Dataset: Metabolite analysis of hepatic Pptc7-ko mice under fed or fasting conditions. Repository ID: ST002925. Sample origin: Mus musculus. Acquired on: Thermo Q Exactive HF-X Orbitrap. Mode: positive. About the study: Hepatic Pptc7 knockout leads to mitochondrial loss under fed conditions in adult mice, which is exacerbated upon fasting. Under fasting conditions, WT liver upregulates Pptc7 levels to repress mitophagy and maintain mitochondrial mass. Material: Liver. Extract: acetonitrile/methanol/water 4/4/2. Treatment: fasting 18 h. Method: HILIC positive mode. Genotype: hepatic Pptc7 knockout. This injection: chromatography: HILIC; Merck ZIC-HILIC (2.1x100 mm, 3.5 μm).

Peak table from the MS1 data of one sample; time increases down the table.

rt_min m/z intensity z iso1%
10.91 272.0797 2.6e5 - -
10.91 74.0242 2.3e5 - -
10.92 234.0872 2.8e6 1 13
10.92 138.0581 8.6e5 - -
10.92 374.1291 5.5e5 - -
10.92 542.0685 5.2e5 - -
10.92 171.0895 4.5e5 - -
10.92 564.0508 3.8e5 - -
10.92 180.0688 2.9e5 - -
10.92 702.0714 2.6e5 - -
10.92 724.0833 2.4e5 - -
10.94 257.0895 2.9e6 1 7
10.94 124.0871 2.5e6 1 7
10.94 302.1596 2.5e6 1 14
10.94 332.5615 8.9e5 2 33
10.94 168.0767 5.2e5 - -
10.94 120.0477 2.5e5 - -
10.94 759.5724 2.4e5 - -
10.94 214.1185 2.4e5 - -
10.95 284.1255 2.5e6 1 10
10.95 116.0708 2.0e6 - -
10.95 298.0966 1.4e6 1 12
10.95 76.0763 8.3e5 - -
10.95 132.0657 6.4e5 - -
10.95 392.1486 4.1e5 - -
10.95 229.1182 3.5e5 - -
10.95 109.0763 2.4e5 - -
10.95 148.0967 1.2e6 - -
10.95 160.1080 9.3e5 - -
10.95 260.0529 4.4e5 - -
10.95 637.1356 3.9e5 - -
10.95 145.0608 3.6e5 - -
10.96 130.0863 1.2e6 - -
10.97 234.1335 3.0e6 1 11
10.97 347.1560 5.2e5 - -
10.97 346.4866 5.2e5 - -
10.97 74.0607 4.5e5 - -
10.97 351.0588 2.8e5 - -
10.97 190.1073 2.5e5 - -
10.98 559.1580 1.6e6 1 18
10.98 717.1148 1.5e6 1 26
10.98 288.2532 7.6e5 1 22
10.98 335.0733 6.3e5 - -
10.98 346.0553 3.0e5 - -
10.98 364.0650 2.3e5 - -
11.00 219.0974 1.9e6 1 12
11.00 323.1442 4.6e5 - -
11.00 386.0265 3.9e5 - -
11.00 755.0997 3.4e5 - -
11.00 97.0288 3.0e5 - -
11.00 164.0559 2.4e5 - -
11.00 345.0706 2.3e5 - -
11.00 351.0963 2.2e5 - -
11.01 203.1025 1.0e6 - -
11.01 349.6668 3.8e5 - -
11.01 320.1325 2.3e5 - -
11.02 266.0882 2.0e6 1 9
11.02 243.1451 1.6e6 1 12
11.02 401.2140 1.1e6 1 22
11.02 289.1504 5.1e5 - -
11.02 231.0685 5.1e5 - -
11.02 258.1093 4.2e5 - -
11.02 305.1452 2.9e5 - -
11.02 245.1245 2.7e5 - -
11.02 196.0967 2.4e5 - -
11.03 164.0917 1.5e6 - -
11.03 134.1176 1.2e6 - -
11.03 157.0743 8.6e5 - -
11.03 262.1285 8.5e5 - -
11.03 219.1338 3.9e5 - -
11.03 95.0608 3.1e5 - -
11.03 360.1880 2.5e5 - -
11.03 111.0556 2.2e6 1 6
11.03 106.0866 2.1e6 - -
11.03 100.0874 2.1e6 - -
11.03 157.0607 1.6e6 1 6
11.03 131.0816 1.4e6 - -
11.03 81.0453 4.1e5 - -
11.03 86.0970 3.7e5 - -
11.03 150.0584 3.6e5 - -
11.03 137.0588 3.6e5 - -
11.03 120.0810 3.2e5 - -
11.03 133.0319 3.1e5 - -
11.03 233.1497 2.8e5 - -
11.03 112.0872 2.2e5 - -
11.04 306.1294 1.6e6 1 12
11.04 108.0560 6.3e5 - -
11.04 213.1232 5.8e5 - -
11.04 266.1232 5.3e5 - -
11.04 263.1600 5.2e5 - -
11.04 250.1284 3.9e5 - -
11.04 724.5064 2.8e5 1 71
11.04 389.1777 2.5e5 - -
11.06 504.0249 1.3e6 1 23
11.06 332.1453 1.3e6 - -
11.06 186.0872 1.1e6 - -
11.06 347.1804 8.7e5 - -
11.06 345.1056 8.2e5 - -
11.06 227.1025 7.7e5 - -
11.06 144.9822 5.9e5 - -
11.06 708.5115 5.0e5 1 54
11.06 468.0193 3.5e5 - -
11.06 460.2691 3.1e5 - -
11.06 288.1439 3.0e5 - -
11.06 415.2111 2.7e5 - -
11.06 155.0814 2.7e5 - -
11.06 750.5213 2.6e5 1 46
11.06 292.1390 2.5e5 - -
11.06 146.9804 2.4e5 - -
11.06 142.9386 2.4e5 - -
11.06 422.1224 2.3e5 - -
11.07 631.1494 2.3e6 1 32
11.07 824.5221 1.6e6 1 55
11.07 346.1856 1.4e6 - -
11.07 347.1557 1.1e6 - -
11.07 993.2225 3.0e5 - -
11.07 665.4596 2.9e5 - -
11.07 346.0406 2.8e5 - -
11.07 152.0706 2.4e5 - -
11.07 112.0508 1.2e6 - -
11.07 653.1315 6.0e5 - -
11.07 169.9856 4.6e5 - -
11.07 828.5507 2.9e5 - -
11.08 240.0531 7.3e5 - -
11.08 145.0496 4.2e5 - -
11.08 319.1136 3.2e5 - -
11.08 260.1129 2.8e5 - -
11.08 178.0585 2.4e5 - -
11.09 184.0580 1.7e6 - -
11.09 70.0657 1.3e6 - -
11.09 332.2066 9.0e5 1 25
11.09 538.0832 6.3e5 - -
11.09 333.7973 5.3e5 - -
11.09 367.0654 3.2e5 - -
11.09 541.0611 3.1e5 - -
11.09 738.5206 2.9e5 - -
11.10 412.1631 2.2e6 1 20
11.10 334.5819 1.7e6 - -
11.10 333.7847 1.1e6 - -
11.10 376.1962 1.0e6 - -
11.10 752.5005 6.6e5 1 60
11.10 158.0923 3.9e5 - -
11.10 236.1492 3.8e5 - -
11.10 304.5187 2.7e5 - -
11.10 141.0658 2.6e5 - -
11.11 185.0921 1.9e6 1 9
11.11 163.0730 1.5e6 - -
11.11 177.1001 1.3e6 - -
11.11 200.1030 8.6e5 - -
11.11 115.0869 8.6e5 - -
11.11 114.0552 7.0e5 - -
11.11 133.0972 6.4e5 - -
11.11 130.0976 3.9e5 - -
11.11 216.0631 3.7e5 - -
11.11 241.0494 3.3e5 - -
11.11 160.0737 3.3e5 - -
11.11 361.0911 2.8e5 - -
11.12 72.0450 9.6e5 - -
11.12 303.1548 9.5e5 - -
11.12 206.0399 5.8e5 - -
11.12 161.5722 3.5e5 - -
11.12 162.5824 3.4e5 - -
11.12 490.1401 3.4e5 - -
11.12 332.6956 3.2e5 - -
11.12 262.1032 2.2e5 - -
11.13 214.0587 1.8e6 - -
11.13 191.0662 5.2e5 - -
11.13 157.0742 4.5e5 - -
11.14 348.2013 2.7e6 1 14
11.14 276.1191 3.9e5 - -
11.14 382.1521 3.5e5 - -
11.14 559.0949 3.5e5 - -
11.15 132.0768 2.6e6 - -
11.15 173.0921 2.6e6 1 7
11.15 83.0610 2.1e6 - -
11.15 486.1116 1.6e6 1 18
11.15 250.1106 1.4e6 - -
11.15 203.1026 9.6e5 - -
11.15 590.0889 4.7e5 - -
11.15 271.1651 3.9e5 - -
11.15 322.1315 3.2e5 - -
11.15 369.0066 3.1e5 - -
11.16 97.0288 2.1e6 - -
11.16 88.0762 1.7e6 - -
11.16 671.0608 1.5e6 1 24
11.16 347.0247 1.1e6 - -
11.16 444.0315 8.7e5 - -
11.16 810.1469 4.1e5 - -
11.16 84.0449 3.2e5 - -
11.16 307.1318 2.6e5 - -
11.16 242.1151 2.3e5 - -
11.17 780.5308 1.2e6 1 54
11.17 128.0707 1.0e6 - -
11.17 119.0835 9.1e5 - -
11.17 198.0891 9.0e5 - -
11.17 134.0812 8.0e5 - -
11.17 973.1142 3.9e5 - -
11.17 342.0697 3.0e5 - -
11.18 82.0657 1.1e6 - -
11.18 189.0868 1.0e6 - -
11.18 244.0943 5.6e5 - -
11.18 69.0341 2.4e5 - -
11.19 905.0777 6.4e5 - -
11.19 176.1281 5.7e5 - -
11.19 333.1735 5.5e5 - -
11.20 729.0445 9.3e5 - -
11.20 927.0575 5.1e5 - -
11.21 422.0358 3.1e6 1 8
11.21 603.0234 2.6e6 1 15
11.21 189.1231 2.5e6 - -
11.21 581.0414 1.2e6 - -
11.21 297.0478 6.1e5 - -
11.21 133.0609 5.8e5 - -
11.21 742.1089 4.0e5 - -
11.21 809.0103 3.7e5 - -
11.21 625.0046 2.8e5 - -
11.22 162.0038 1.0e6 - -
11.22 240.0897 6.7e5 - -
11.22 752.0714 3.9e5 - -
11.22 618.9930 2.7e5 - -
11.24 162.6186 1.6e6 - -
11.24 161.6092 1.5e6 - -
11.25 103.0394 1.8e6 - -
11.25 102.0917 1.6e6 - -
11.25 161.0647 5.6e5 - -
11.25 162.8175 2.9e5 - -
11.25 167.0482 2.8e5 - -
11.26 855.0655 1.9e6 1 28
11.26 165.0509 1.1e6 - -
11.26 877.0455 6.9e5 - -
11.26 175.1076 6.1e5 - -
11.26 472.0011 3.4e5 - -
11.27 85.0289 5.0e5 - -
11.27 140.0018 3.9e5 - -
11.29 654.0605 1.8e6 1 19
11.29 776.0832 9.7e5 - -
11.30 288.1439 2.4e6 1 12
11.30 161.6075 1.5e6 - -
11.30 371.0359 9.4e5 - -
11.30 697.1003 5.8e5 - -
11.30 262.1030 5.1e5 - -
11.30 622.0318 3.8e5 - -
11.30 780.5496 3.4e5 - -
11.31 192.0500 2.2e6 - -
11.31 195.0029 1.3e6 - -
11.31 345.0342 1.1e6 - -
11.31 74.0970 6.1e5 - -
11.31 356.0576 4.1e5 - -
11.31 216.9847 3.3e5 - -
11.31 543.0494 3.3e5 - -
11.31 388.9980 3.1e5 - -
11.32 98.9846 2.4e6 - -
11.32 140.0106 2.3e6 - -
11.32 114.0916 4.3e5 - -
11.32 768.0788 3.0e5 - -
11.33 130.0499 1.2e6 - -
11.33 302.0632 9.9e5 - -
11.33 270.1097 5.1e5 - -
11.34 147.0764 2.4e6 - -
11.34 132.0768 1.5e6 - -
11.34 160.0968 9.0e5 - -
11.34 348.1651 7.2e5 - -
11.34 84.0450 2.9e5 - -
11.35 203.1390 2.1e6 1 10
11.35 83.0609 2.0e6 1 6
11.35 282.1002 8.0e5 - -
11.35 247.0937 7.0e5 - -
11.35 128.0707 4.5e5 - -
11.35 186.0873 4.5e5 - -
11.35 234.0873 2.8e5 - -
11.35 69.0342 2.6e5 - -
11.35 157.0607 2.3e5 - -
11.36 238.0450 2.1e6 - -
11.36 348.2012 1.6e6 1 15
11.36 606.0844 1.5e6 1 21
11.36 198.0525 1.5e6 - -
11.36 152.0705 1.4e6 - -
11.36 444.0315 1.2e6 - -
11.36 364.1963 1.1e6 - -
11.36 284.0530 8.2e5 - -
11.36 148.0968 6.8e5 - -
11.36 266.1054 6.6e5 - -
11.36 138.0580 4.2e5 - -
11.36 239.0311 3.6e5 - -
11.36 643.0922 3.2e5 - -
11.36 253.0080 2.6e5 - -
11.36 137.0653 2.5e5 - -
11.37 172.0715 4.3e5 - -
11.37 405.0093 3.8e5 - -
11.37 236.0950 3.4e5 - -
11.37 431.1186 3.3e5 - -
11.37 305.3030 2.6e5 - -
11.38 258.1099 1.4e6 1 11
11.38 276.1555 2.3e5 - -
11.40 306.0755 1.2e6 - -
11.40 302.2322 9.4e5 - -
11.40 655.1698 5.2e5 - -
11.40 318.1905 3.2e5 - -
11.40 289.8362 2.3e6 1 16
11.40 100.0873 1.4e6 - -
11.40 288.9541 9.9e5 - -
11.40 291.3730 9.9e5 - -
11.40 292.6967 3.0e5 - -
11.40 287.6552 3.0e5 - -
11.42 368.1367 1.5e6 1 22
11.42 231.0863 5.9e5 - -
11.42 397.1023 5.5e5 - -
11.42 289.8453 4.9e5 - -
11.42 253.0681 4.4e5 - -
11.43 290.4792 2.0e6 1 13
11.43 312.1410 1.5e6 - -
11.43 315.0581 9.2e5 - -
11.43 664.1717 7.8e5 1 22
11.43 213.0757 3.7e5 - -
11.43 446.1139 2.6e5 - -
11.43 318.2998 2.3e5 - -
11.44 126.0221 1.1e6 - -
11.44 85.0289 6.6e5 - -
11.45 205.0528 8.7e5 - -
11.45 111.0443 3.7e5 - -
11.46 225.2073 7.0e5 - -
11.46 145.0495 4.5e5 - -
11.46 428.1756 4.0e5 - -
11.46 274.2006 3.4e5 - -
11.46 665.4599 2.5e5 - -
11.47 83.0609 2.3e6 1 6
11.47 508.0030 2.1e6 - -
11.47 304.1385 1.0e6 - -
11.47 249.0715 7.9e5 - -
11.47 105.0427 7.2e5 - -
11.47 118.1229 6.1e5 - -
11.47 780.5507 3.2e5 - -
11.47 263.0873 3.2e5 - -
11.47 272.0176 2.6e5 - -
11.48 74.0971 1.1e6 - -
11.48 132.0655 8.8e5 - -
11.48 72.0814 4.2e5 - -
11.48 722.5094 3.9e5 - -
11.48 108.0559 3.1e5 - -
11.48 529.9867 2.8e5 - -
11.48 69.0454 2.7e5 - -
11.49 88.0762 2.9e6 1 6
11.49 111.0556 9.1e5 - -
11.49 346.0407 8.1e5 - -
11.49 116.1072 4.4e5 - -
11.49 103.1234 4.1e5 - -
11.49 120.1021 3.1e5 - -
11.49 219.0973 2.8e5 - -
11.49 96.0449 2.5e5 - -
11.50 112.0508 1.0e6 - -
11.50 120.0477 4.6e5 - -
11.50 469.0495 4.5e5 - -
11.50 157.0741 4.4e5 - -
11.50 148.0967 3.7e5 - -
11.50 160.1332 3.6e5 - -
11.50 227.1137 3.5e5 - -
11.50 86.0606 3.3e5 - -
11.50 238.0742 3.0e5 - -
11.50 955.2249 3.0e5 1 36
11.50 188.0916 2.6e5 - -
11.50 222.0049 2.5e5 - -
11.52 132.0656 2.4e6 1 7
11.52 106.0866 1.8e6 - -
11.52 114.0552 7.6e5 - -
11.52 348.1648 4.8e5 1 22
11.52 302.1595 3.2e5 - -
11.52 146.9803 3.2e5 - -
11.52 314.1233 3.1e5 - -
11.53 144.9821 8.3e5 - -
11.53 721.5067 7.8e5 - -
11.53 105.0427 7.6e5 - -
11.53 230.2478 4.0e5 - -
11.53 220.0637 3.7e5 - -
11.53 473.2644 2.8e5 - -
11.53 654.2250 2.7e5 - -
11.53 685.4354 2.3e5 1 44
11.54 140.0681 2.3e5 - -
11.55 100.0874 2.8e6 1 5
11.55 104.9927 9.5e5 - -
11.56 292.1139 8.3e5 - -
11.56 288.2894 3.6e5 - -
11.56 146.0188 3.4e5 - -
11.57 252.1439 5.9e5 - -
11.57 237.0160 5.2e5 - -
11.57 354.1208 4.0e5 - -
11.57 640.0449 4.0e5 - -
11.57 120.0810 3.1e5 - -
11.57 277.1031 2.6e5 - -
11.58 172.0716 1.8e6 1 9
11.58 132.1019 1.3e6 - -
11.58 292.1386 8.1e5 1 20
11.58 219.0052 6.1e5 - -
11.58 245.1496 4.6e5 - -
11.58 95.0608 2.7e5 - -
11.58 217.0707 2.6e5 - -
11.58 277.2705 2.3e5 - -
11.58 313.0284 2.3e5 - -
11.59 276.4414 8.6e5 - -
11.59 275.8438 6.3e5 - -
11.59 220.1180 4.1e5 - -
